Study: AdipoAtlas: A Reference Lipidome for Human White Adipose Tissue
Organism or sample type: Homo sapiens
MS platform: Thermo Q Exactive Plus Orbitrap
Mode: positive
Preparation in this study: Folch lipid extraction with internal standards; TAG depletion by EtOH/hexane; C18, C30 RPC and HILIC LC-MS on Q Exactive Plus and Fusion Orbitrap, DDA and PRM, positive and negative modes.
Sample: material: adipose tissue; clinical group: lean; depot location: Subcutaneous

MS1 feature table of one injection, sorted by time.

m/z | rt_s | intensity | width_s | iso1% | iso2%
105.954 | 656 | 6.6e5 | 95 | - | -
214.085 | 657 | 1.1e6 | 7 | - | -
338.342 | 657 | 9.4e5 | 11 | 29 | -
214.095 | 657 | 8.1e5 | 8 | 11 | -
549.416 | 659 | 1.1e6 | 8 | 58 | -
121.966 | 660 | 7.2e5 | 44 | - | -
643.774 | 660 | 9.4e5 | 12 | 106 | -
223.096 | 660 | 7.1e5 | 4 | - | -
214.095 | 662 | 1.1e6 | 11 | 11 | -
159.011 | 662 | 1.1e6 | 19 | - | -
629.098 | 662 | 1.2e6 | 16 | - | -
581.413 | 662 | 1.0e6 | 9 | 57 | -
629.767 | 662 | 8.0e5 | 14 | - | -
629.433 | 664 | 1.3e6 | 15 | - | -
527.403 | 664 | 1.2e6 | 9 | 71 | -
615.092 | 664 | 8.5e5 | 13 | - | -
214.084 | 666 | 1.0e6 | 7 | - | -
614.757 | 667 | 1.4e6 | 16 | - | -
505.390 | 667 | 1.1e6 | 9 | - | -
146.980 | 667 | 4.7e6 | 29 | - | -
223.096 | 668 | 6.9e5 | 10 | - | -
141.000 | 668 | 3.5e6 | 10 | - | -
614.423 | 669 | 1.4e6 | 15 | 25 | -
505.891 | 670 | 5.7e5 | 9 | 43 | -
141.000 | 670 | 3.2e6 | 5 | - | -
599.748 | 670 | 1.5e6 | 13 | 92 | -
559.400 | 671 | 1.2e6 | 9 | 61 | -
214.095 | 671 | 8.0e5 | 7 | 11 | -
463.378 | 671 | 1.9e6 | 12 | 32 | 5
312.326 | 671 | 6.8e5 | 10 | 24 | -
480.402 | 671 | 5.5e5 | 9 | 29 | -
146.980 | 673 | 4.9e6 | 12 | - | -
478.410 | 674 | 5.1e5 | 10 | 37 | -
585.072 | 675 | 1.3e6 | 13 | 99 | -
483.376 | 675 | 1.1e6 | 8 | 52 | -
868.591 | 675 | 7.6e5 | 15 | 98 | -
324.326 | 676 | 1.4e6 | 11 | 21 | -
459.302 | 676 | 5.3e5 | 15 | 33 | -
223.096 | 677 | 7.4e5 | 7 | - | -
141.000 | 678 | 3.4e6 | 5 | - | -
214.084 | 678 | 1.1e6 | 17 | - | -
585.741 | 678 | 5.9e5 | 17 | - | -
461.363 | 678 | 9.0e5 | 9 | 54 | -
537.387 | 679 | 1.0e6 | 9 | 59 | -
570.731 | 679 | 8.2e5 | 15 | - | -
141.000 | 681 | 3.3e6 | 3 | - | -
159.011 | 681 | 1.1e6 | 8 | - | -
539.403 | 681 | 6.1e5 | 8 | 76 | -
570.397 | 682 | 8.2e5 | 16 | - | -
434.384 | 683 | 5.8e5 | 10 | 26 | -
846.578 | 683 | 1.1e6 | 15 | 87 | -
226.951 | 684 | 2.5e6 | 108 | - | -
141.000 | 685 | 3.8e6 | 7 | - | -
103.956 | 685 | 1.4e6 | 11 | - | -
214.084 | 685 | 1.1e6 | 6 | - | -
214.095 | 685 | 9.9e5 | 18 | - | -
160.023 | 685 | 5.2e5 | 89 | - | -
146.980 | 685 | 4.7e6 | 10 | - | -
555.721 | 685 | 5.1e5 | 13 | - | -
102.092 | 686 | 4.6e6 | 30 | - | -
824.565 | 686 | 1.5e6 | 15 | 44 | 9
515.374 | 686 | 8.6e5 | 8 | - | -
439.350 | 686 | 5.6e5 | 9 | 60 | -
825.066 | 688 | 1.4e6 | 16 | - | -
517.390 | 690 | 6.7e5 | 8 | 59 | -
568.457 | 690 | 5.4e5 | 11 | 35 | -
219.174 | 690 | 9.4e5 | 10 | 22 | -
141.000 | 691 | 3.3e6 | 3 | - | -
288.922 | 691 | 1.7e6 | 106 | - | -
103.956 | 692 | 1.4e6 | 15 | - | -
159.011 | 692 | 1.1e6 | 12 | - | -
803.555 | 692 | 7.2e5 | 13 | - | -
802.552 | 693 | 1.5e6 | 15 | 96 | -
214.095 | 694 | 8.4e5 | 11 | - | -
177.055 | 695 | 1.5e6 | 31 | - | -
780.539 | 696 | 1.6e6 | 17 | 93 | -
214.095 | 697 | 8.8e5 | 11 | - | -
356.909 | 698 | 6.1e5 | 103 | - | -
214.084 | 699 | 1.2e6 | 16 | - | -
549.409 | 700 | 1.3e6 | 11 | 47 | -
159.011 | 701 | 1.1e6 | 6 | - | -
141.000 | 701 | 3.5e6 | 14 | - | -
336.326 | 701 | 6.5e5 | 13 | - | -
758.525 | 702 | 1.3e6 | 17 | 101 | -
220.934 | 702 | 1.2e6 | 107 | - | -
441.297 | 702 | 7.8e5 | 21 | 33 | -
424.897 | 702 | 5.0e5 | 94 | - | -
146.980 | 703 | 4.8e6 | 6 | - | -
391.288 | 704 | 5.7e5 | 7 | - | -
214.084 | 704 | 1.2e6 | 9 | - | -
502.344 | 705 | 7.8e5 | 9 | - | -
223.133 | 706 | 1.5e6 | 4 | - | -
298.310 | 706 | 1.0e6 | 10 | 25 | -
737.516 | 706 | 5.7e5 | 15 | - | -
363.268 | 707 | 5.7e5 | 8 | 30 | -
223.096 | 707 | 8.6e5 | 31 | - | -
410.318 | 707 | 8.4e5 | 11 | 34 | -
133.065 | 707 | 5.3e5 | 8 | 13 | -
312.326 | 708 | 2.4e6 | 14 | - | -
736.512 | 708 | 1.5e6 | 16 | 69 | -
